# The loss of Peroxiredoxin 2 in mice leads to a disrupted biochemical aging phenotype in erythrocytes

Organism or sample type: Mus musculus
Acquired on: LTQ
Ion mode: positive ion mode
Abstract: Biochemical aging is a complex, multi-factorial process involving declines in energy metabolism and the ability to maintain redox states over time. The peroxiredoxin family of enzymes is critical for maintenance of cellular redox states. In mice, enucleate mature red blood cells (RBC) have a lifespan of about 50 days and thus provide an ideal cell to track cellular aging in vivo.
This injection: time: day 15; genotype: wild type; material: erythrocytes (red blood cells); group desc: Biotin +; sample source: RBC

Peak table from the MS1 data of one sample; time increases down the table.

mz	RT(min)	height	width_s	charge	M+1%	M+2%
521.7	0.64	2.0e4	3	-	-	-
620.6	0.64	2.0e4	2	-	-	-
527.7	0.64	2.0e4	3	-	-	-
689.3	0.64	1.9e4	2	-	-	-
954.4	0.64	1.9e4	2	-	-	-
790.7	0.64	1.9e4	3	-	-	-
807.5	0.64	1.9e4	2	-	-	-
830.4	0.64	1.7e4	3	-	-	-
380.8	0.64	1.7e4	5	-	-	-
555.5	0.64	1.6e4	3	-	-	-
693.3	0.64	1.6e4	3	-	-	-
717.4	0.64	1.6e4	5	-	-	-
447.8	0.64	1.6e4	2	-	-	-
696.8	0.64	1.6e4	3	-	-	-
883.6	0.64	1.5e4	3	-	-	-
841.5	0.64	1.5e4	3	-	-	-
968.5	0.64	1.5e4	2	-	-	-
950.3	0.64	1.5e4	3	-	-	-
570.0	0.64	1.3e4	3	-	-	-
943.3	0.64	1.1e4	4	-	-	-
211.0	0.65	6.4e4	2	-	-	-
800.5	0.65	5.7e4	3	1	46	-
868.5	0.65	4.7e4	3	-	-	-
678.4	0.65	4.6e4	3	-	-	-
656.4	0.65	4.2e4	4	1	55	-
588.3	0.65	4.1e4	2	1	62	-
622.6	0.65	3.8e4	3	-	-	-
528.7	0.65	3.8e4	2	-	-	-
690.3	0.65	3.7e4	3	-	-	-
613.8	0.65	3.7e4	3	-	-	-
484.7	0.65	3.5e4	2	1	22	-
612.5	0.65	3.3e4	3	-	-	-
621.6	0.65	3.2e4	2	-	-	-
568.6	0.65	3.2e4	1	-	-	-
772.4	0.65	3.1e4	1	-	-	-
610.5	0.65	3.0e4	2	-	-	-
362.7	0.65	3.0e4	6	-	-	-
827.3	0.65	3.0e4	2	-	-	-
786.5	0.65	3.0e4	2	-	-	-
516.7	0.65	2.7e4	2	-	-	-
566.6	0.65	2.6e4	2	-	-	-
803.5	0.65	2.6e4	1	-	-	-
552.7	0.65	2.6e4	3	-	-	-
654.5	0.65	2.4e4	2	-	-	-
594.0	0.65	2.4e4	2	-	-	-
688.6	0.65	2.4e4	2	-	-	-
606.4	0.65	2.4e4	3	1	50	-
531.6	0.65	2.3e4	2	-	-	-
570.6	0.65	2.3e4	4	-	-	-
538.8	0.65	2.2e4	2	-	-	-
719.5	0.65	2.1e4	2	-	-	-
804.5	0.65	2.1e4	2	-	-	-
644.5	0.65	2.1e4	1	-	-	-
775.6	0.65	2.0e4	3	-	-	-
433.1	0.65	2.0e4	1	-	-	-
256.6	0.65	1.9e4	7	-	-	-
658.3	0.65	1.9e4	3	-	-	-
574.7	0.65	1.9e4	2	-	-	-
859.5	0.65	1.8e4	3	1	76	-
848.4	0.65	1.8e4	3	-	-	-
720.4	0.65	1.8e4	2	-	-	-
844.7	0.65	1.7e4	4	-	-	-
539.6	0.65	1.7e4	2	-	-	-
554.0	0.65	1.7e4	3	-	-	-
876.4	0.65	1.7e4	2	1	88	-
762.3	0.65	1.7e4	2	-	-	-
627.5	0.65	1.6e4	2	1	64	-
603.6	0.65	1.5e4	2	-	-	-
482.7	0.65	1.5e4	3	1	51	-
652.6	0.65	1.4e4	3	-	-	-
710.3	0.65	1.4e4	2	-	-	-
686.7	0.65	1.3e4	5	-	-	-
642.7	0.65	1.3e4	2	-	-	-
711.2	0.65	1.3e4	3	-	-	-
704.8	0.65	1.3e4	2	-	-	-
608.2	0.65	1.3e4	3	-	-	-
864.5	0.65	1.3e4	2	-	-	-
754.5	0.65	1.2e4	3	-	-	-
486.6	0.65	1.2e4	2	-	-	-
735.6	0.65	1.1e4	3	-	-	-
540.5	0.65	1.1e4	2	-	-	-
659.9	0.65	1.1e4	1	-	-	-
694.6	0.65	1.0e4	2	-	-	-
534.9	0.65	1.0e4	1	-	-	-
143.1	0.65	7.1e4	2	-	-	-
400.7	0.65	4.7e4	1	-	-	-
246.2	0.65	4.3e4	3	-	-	-
156.1	0.65	4.1e4	1	-	-	-
128.1	0.65	3.7e4	2	-	-	-
279.0	0.65	3.6e4	3	-	-	-
399.1	0.65	3.3e4	1	-	-	-
166.1	0.65	3.2e4	3	-	-	-
213.1	0.65	3.2e4	2	-	-	-
468.6	0.65	3.1e4	1	-	-	-
436.6	0.65	3.1e4	1	-	-	-
161.1	0.65	3.0e4	2	-	-	-
384.8	0.65	2.9e4	1	-	-	-
300.9	0.65	2.7e4	1	-	-	-
232.8	0.65	2.7e4	2	-	-	-
520.7	0.65	2.4e4	3	-	-	-
249.1	0.65	2.2e4	3	-	-	-
144.1	0.65	2.1e4	1	-	-	-
265.0	0.65	2.0e4	2	-	-	-
178.1	0.65	1.8e4	2	-	-	-
695.6	0.65	1.7e4	1	-	-	-
280.9	0.65	1.6e4	1	-	-	-
551.9	0.65	1.5e4	1	-	-	-
606.7	0.65	1.5e4	4	-	-	-
537.9	0.65	1.4e4	3	-	-	-
506.6	0.65	1.3e4	3	-	-	-
626.7	0.65	1.3e4	2	-	-	-
503.7	0.65	1.2e4	2	-	-	-
458.5	0.65	1.2e4	2	-	-	-
270.1	0.65	1.1e4	6	-	-	-
550.7	0.65	1.1e4	3	-	-	-
504.6	0.65	1.1e4	3	-	-	-
164.0	0.66	4.4e4	2	-	-	-
199.1	0.66	3.0e4	29	-	-	-
115.1	0.66	2.7e4	2	-	-	-
370.9	0.66	2.5e4	6	-	-	-
254.1	0.66	2.2e4	3	-	-	-
113.1	0.66	2.1e4	2	-	-	-
218.1	0.66	1.7e4	5	-	-	-
231.1	0.66	1.6e4	4	-	-	-
272.9	0.66	1.3e4	3	-	-	-
263.1	0.66	1.2e4	2	-	-	-
335.1	0.66	1.1e4	5	-	-	-
321.9	0.66	9.8e3	3	-	-	-
216.1	0.66	7.4e4	2	-	-	-
126.1	0.66	5.2e4	2	-	-	-
197.0	0.66	3.9e4	3	-	-	-
308.0	0.66	3.1e4	2	-	-	-
323.6	0.66	2.8e4	2	-	-	-
394.3	0.66	2.4e4	2	-	-	-
346.0	0.66	1.8e4	2	-	-	-
224.0	0.66	1.6e4	3	-	-	-
361.7	0.66	1.5e4	2	-	-	-
292.2	0.66	1.3e4	3	-	-	-
412.7	0.67	4.6e4	3	-	-	-
225.1	0.67	4.1e4	4	-	-	-
313.0	0.67	3.3e4	2	1	34	-
228.1	0.67	3.2e4	3	-	-	-
309.1	0.67	2.7e4	2	-	-	-
276.0	0.67	2.1e4	4	-	-	-
101.1	0.67	2.1e4	18	-	-	-
382.9	0.67	1.6e4	2	-	-	-
302.8	0.67	1.4e4	3	-	-	-
212.1	0.67	1.2e4	7	-	-	-
120.1	0.68	7.1e4	2	-	-	-
471.7	0.68	5.4e4	4	-	-	-
396.0	0.68	5.3e4	7	-	-	-
130.3	0.68	2.7e4	10	-	-	-
307.0	0.68	2.3e4	2	-	-	-
200.2	0.68	2.0e4	5	-	-	-
260.2	0.68	1.8e4	2	-	-	-
470.7	0.68	1.4e4	3	-	-	-
267.1	0.68	1.3e4	5	-	-	-
268.1	0.69	7.7e4	2	1	21	-
187.1	0.69	6.2e4	5	-	-	-
336.8	0.69	1.7e4	4	-	-	-
283.3	0.69	1.3e4	3	-	-	-
373.1	0.69	7.1e4	2	-	-	-
248.1	0.69	5.9e4	3	-	-	-
219.2	0.69	5.9e4	3	-	-	-
284.3	0.69	4.8e4	4	-	-	-
193.1	0.69	3.7e4	2	-	-	-
354.8	0.69	3.4e4	2	-	-	-
251.1	0.69	2.2e4	5	-	-	-
359.9	0.69	1.8e4	2	-	-	-
372.0	0.69	1.5e4	2	-	-	-
391.8	0.69	1.4e4	2	-	-	-
560.7	0.69	1.3e4	2	-	-	-
121.1	0.70	7.0e4	2	-	-	-
247.3	0.70	2.3e4	2	-	-	-
166.1	0.71	2.5e4	3	-	-	-
299.9	0.71	1.3e4	2	-	-	-
252.2	0.71	1.2e4	2	-	-	-
345.9	0.71	2.1e4	2	-	-	-
159.1	0.72	4.6e4	3	-	-	-
280.1	0.72	1.1e4	3	-	-	-
146.1	0.73	7.7e4	2	-	-	-
260.9	0.73	1.1e4	2	-	-	-
454.9	0.74	4.6e4	3	1	19	-
323.1	0.74	2.9e4	2	-	-	-
379.3	0.75	2.0e4	3	1	16	11
272.1	0.75	1.8e4	5	-	-	-
453.8	0.76	1.3e4	3	-	-	-
302.8	0.76	1.3e4	3	-	-	-
310.1	0.76	1.2e4	4	-	-	-
394.4	0.76	2.9e4	6	-	-	-
283.1	0.76	9.3e3	8	-	-	-
244.1	0.77	1.7e4	2	-	-	-
247.1	0.78	1.3e4	8	-	-	-
369.3	0.78	3.5e4	7	1	35	-
344.8	0.78	1.9e4	2	-	-	-
190.1	0.78	1.2e4	20	-	-	-
459.1	0.79	7.4e4	3	1	27	12
144.1	0.79	2.8e4	3	-	-	-
184.1	0.79	1.8e4	5	-	-	-
252.1	0.80	1.9e4	3	-	-	-
268.1	0.80	1.8e4	3	-	-	-
246.1	0.81	5.8e4	5	-	-	-
345.9	0.82	2.0e4	4	1	33	-
335.0	0.84	7.2e4	3	-	-	-
175.1	0.84	3.9e4	3	-	-	-
291.3	0.84	9.5e3	3	-	-	-
269.1	0.84	3.1e4	3	1	26	-
176.1	0.84	1.3e4	4	-	-	-
292.0	0.85	2.1e4	3	-	-	-
309.0	0.85	1.4e4	4	-	-	-
336.1	0.88	2.6e4	4	1	28	-
394.4	0.89	1.8e4	4	-	-	-
578.0	0.89	1.2e4	3	1	12	-
278.1	0.89	5.3e4	2	-	-	-
248.1	0.92	1.4e4	3	-	-	-
249.1	0.92	4.6e4	2	1	21	-
174.1	0.96	1.3e4	12	-	-	-
146.1	0.98	1.8e4	3	-	-	-
162.1	0.99	2.4e4	3	-	-	-
148.1	1.00	2.9e4	2	-	-	-
484.3	1.00	2.8e4	4	1	32	9
224.0	1.00	2.2e4	3	-	-	-
218.1	1.00	1.8e4	3	-	-	-
274.1	1.00	1.2e4	3	-	-	-
240.1	1.00	1.1e4	3	-	-	-
133.1	1.01	5.1e4	3	-	-	-
244.0	1.01	9.6e3	3	-	-	-
130.1	1.03	4.8e4	2	-	-	-
428.0	1.04	2.5e4	10	-	-	-
178.0	1.04	1.5e4	17	-	-	-
409.1	1.05	2.9e4	2	1	26	-
526.9	1.05	2.3e4	9	-	-	-
189.1	1.05	2.0e4	3	-	-	-
206.1	1.05	1.8e4	4	-	-	-
196.0	1.07	2.0e4	12	-	-	-
164.0	1.07	1.3e4	15	-	-	-
134.2	1.07	9.2e3	14	-	-	-
229.1	1.08	1.6e4	3	-	-	-
270.5	1.08	1.0e4	2	-	-	-
192.0	1.09	2.7e4	3	-	-	-
357.0	1.09	2.2e4	2	1	24	-
535.2	1.09	1.8e4	2	1	28	-
356.2	1.09	1.2e4	4	-	-	-
229.8	1.09	5.1e4	2	-	-	-
563.8	1.09	2.4e4	2	1	49	-
158.2	1.09	2.2e4	2	-	-	-
208.0	1.09	1.8e4	5	-	-	-
256.2	1.09	1.2e4	3	-	-	-
359.1	1.09	1.0e4	2	-	-	-
324.3	1.10	2.8e4	27	1	31	-
193.1	1.10	1.3e4	11	-	-	-
490.9	1.10	1.1e4	2	1	11	-
253.1	1.10	1.0e4	2	-	-	-
329.2	1.10	9.4e3	2	-	-	-
279.8	1.11	4.2e4	3	1	26	13
247.1	1.11	3.0e4	2	-	-	-
283.0	1.11	1.4e4	3	-	-	-
246.1	1.11	1.1e4	1	-	-	-
371.1	1.11	9.5e3	2	-	-	-
221.9	1.12	3.3e4	2	-	-	-
108.1	1.12	3.2e4	2	-	-	-
122.4	1.12	2.1e4	3	-	-	-
109.1	1.12	1.8e4	3	-	-	-
265.3	1.12	1.7e4	4	-	-	-
284.8	1.12	1.2e4	3	-	-	-
547.1	1.12	4.4e4	2	-	-	-
321.9	1.12	2.8e4	2	-	-	-
610.2	1.12	2.5e4	2	-	-	-
236.0	1.12	1.8e4	3	-	-	-
322.9	1.12	1.4e4	2	-	-	-
277.4	1.12	1.1e4	3	-	-	-
321.0	1.12	1.1e4	3	-	-	-
258.5	1.12	1.0e4	3	-	-	-
238.0	1.12	9.9e3	2	-	-	-
175.1	1.13	3.3e4	2	-	-	-
547.8	1.13	2.7e4	2	-	-	-
546.7	1.13	2.2e4	2	-	-	-
286.8	1.13	2.2e4	3	-	-	-
484.4	1.13	2.0e4	3	-	-	-
332.9	1.13	1.9e4	3	-	-	-
259.1	1.13	1.7e4	2	-	-	-
360.1	1.13	1.5e4	3	-	-	-
267.6	1.13	1.1e4	4	-	-	-
570.7	1.13	1.1e4	2	-	-	-
212.9	1.14	4.8e4	3	-	-	-
301.0	1.14	1.9e4	2	-	-	-
243.0	1.14	1.8e4	5	-	-	-
376.1	1.14	1.3e4	4	-	-	-
365.1	1.14	1.1e4	2	-	-	-
464.9	1.14	9.8e3	2	-	-	-
191.1	1.14	1.7e4	5	-	-	-
257.2	1.14	1.1e4	4	-	-	-
392.3	1.14	1.1e4	2	-	-	-
228.0	1.15	1.3e4	2	-	-	-
134.3	1.15	1.2e4	2	-	-	-
330.1	1.16	2.6e4	2	-	-	-
364.0	1.16	2.4e4	5	-	-	-
229.2	1.16	1.6e4	2	-	-	-
290.1	1.16	1.3e4	6	-	-	-
614.0	1.16	5.1e4	1	-	-	-
668.1	1.16	2.7e4	2	1	58	-
670.9	1.16	1.8e4	1	-	-	-
292.0	1.17	3.3e4	2	-	-	-
251.1	1.17	3.2e4	2	-	-	-
113.2	1.17	2.5e4	3	-	-	-
392.9	1.17	1.1e4	2	-	-	-
292.1	1.17	4.4e4	3	-	-	-
231.1	1.17	1.8e4	5	-	-	-
354.1	1.17	1.7e4	2	1	27	-
348.4	1.17	1.2e4	2	-	-	-
252.0	1.17	1.0e4	4	-	-	-
375.3	1.17	9.5e3	2	-	-	-
443.6	1.18	3.1e4	2	1	39	-
112.1	1.18	1.3e4	4	-	-	-
289.1	1.18	1.2e4	4	-	-	-
656.0	1.18	1.1e4	1	-	-	-
234.1	1.19	3.4e4	12	-	-	-
223.9	1.20	2.4e4	4	-	-	-
215.0	1.20	1.7e4	10	-	-	-
216.1	1.20	1.3e4	9	-	-	-
237.9	1.20	9.6e3	2	-	-	-
233.2	1.21	1.4e4	9	-	-	-
744.0	1.22	1.9e4	4	1	28	-
273.1	1.22	9.9e3	4	-	-	-
412.1	1.23	1.1e4	2	-	-	-
109.1	1.23	1.0e4	5	-	-	-
111.1	1.23	9.2e3	9	-	-	-
349.0	1.24	2.8e4	3	-	-	-
685.9	1.24	1.5e4	2	1	22	10
214.1	1.25	1.8e4	10	-	-	-
193.0	1.25	1.3e4	10	-	-	-
247.1	1.26	2.1e4	4	-	-	-
369.1	1.26	1.9e4	11	-	-	-
382.1	1.26	9.7e3	3	-	-	-
212.1	1.27	1.4e4	10	-	-	-
344.1	1.27	4.2e4	2	1	23	11
121.1	1.27	4.2e4	3	-	-	-
209.9	1.27	4.1e4	10	-	-	-
205.1	1.27	3.3e4	10	-	-	-
160.1	1.27	1.4e4	20	-	-	-
366.1	1.28	9.8e3	3	-	-	-
167.0	1.29	4.3e4	51	-	-	-
276.1	1.29	3.7e4	2	-	-	-
239.1	1.29	9.2e3	6	-	-	-
129.1	1.30	7.8e4	3	-	-	-
138.3	1.30	6.4e4	3	-	-	-
145.1	1.30	3.4e4	3	-	-	-
235.0	1.30	2.4e4	3	-	-	-
191.0	1.30	1.4e4	4	-	-	-
237.1	1.30	1.1e4	6	-	-	-
470.1	1.31	3.8e4	2	1	22	-
130.1	1.32	7.7e4	3	-	-	-
147.0	1.32	5.6e4	3	-	-	-
336.0	1.32	2.1e4	3	-	-	-
146.1	1.32	1.5e4	10	-	-	-
556.2	1.32	1.3e4	2	-	-	-
195.8	1.32	6.6e4	6	-	-	-
279.0	1.32	3.5e4	6	-	-	-
164.0	1.32	2.3e4	10	-	-	-
274.1	1.32	2.1e4	3	-	-	-
698.1	1.32	1.1e4	2	-	-	-
424.2	1.32	1.0e4	3	-	-	-
162.1	1.33	1.8e4	15	-	-	-
292.1	1.34	4.5e4	2	1	25	24
198.0	1.34	4.0e4	19	-	-	-
276.1	1.34	3.8e4	2	1	28	-
333.6	1.34	3.6e4	2	-	-	-
409.2	1.34	2.1e4	2	1	35	-
434.8	1.34	2.1e4	4	-	-	-
370.3	1.34	2.0e4	4	-	-	-
419.7	1.34	9.9e3	3	-	-	-
421.3	1.34	9.9e3	3	-	-	-
339.3	1.34	9.3e3	4	-	-	-
355.1	1.35	4.9e4	2	1	27	26
705.9	1.35	4.6e4	2	-	-	-
334.9	1.35	1.9e4	2	-	-	-
414.9	1.35	1.8e4	3	-	-	-
666.0	1.35	1.7e4	2	-	-	-
338.3	1.35	1.7e4	1	-	-	-
134.1	1.35	1.6e4	18	-	-	-
504.0	1.35	1.3e4	3	-	-	-
312.0	1.35	1.0e4	3	-	-	-
519.8	1.35	9.5e3	2	-	-	-
182.1	1.36	7.0e4	2	-	-	-
320.1	1.36	2.5e4	2	-	-	-
503.9	1.36	2.5e4	3	-	-	-
390.5	1.36	2.3e4	1	-	-	-
400.6	1.36	2.3e4	2	1	30	-
245.9	1.36	1.9e4	2	-	-	-
640.7	1.36	1.9e4	3	-	-	-
397.0	1.36	1.4e4	4	-	-	-
383.5	1.36	1.4e4	2	-	-	-
272.1	1.36	1.3e4	3	-	-	-
326.2	1.36	1.6e4	3	-	-	-
347.3	1.36	1.5e4	2	-	-	-
327.1	1.36	1.1e4	3	-	-	-
340.0	1.36	1.0e4	4	-	-	-
279.2	1.38	2.0e4	4	-	-	-
141.1	1.38	1.5e4	22	-	-	-
344.1	1.38	1.3e4	2	1	26	-
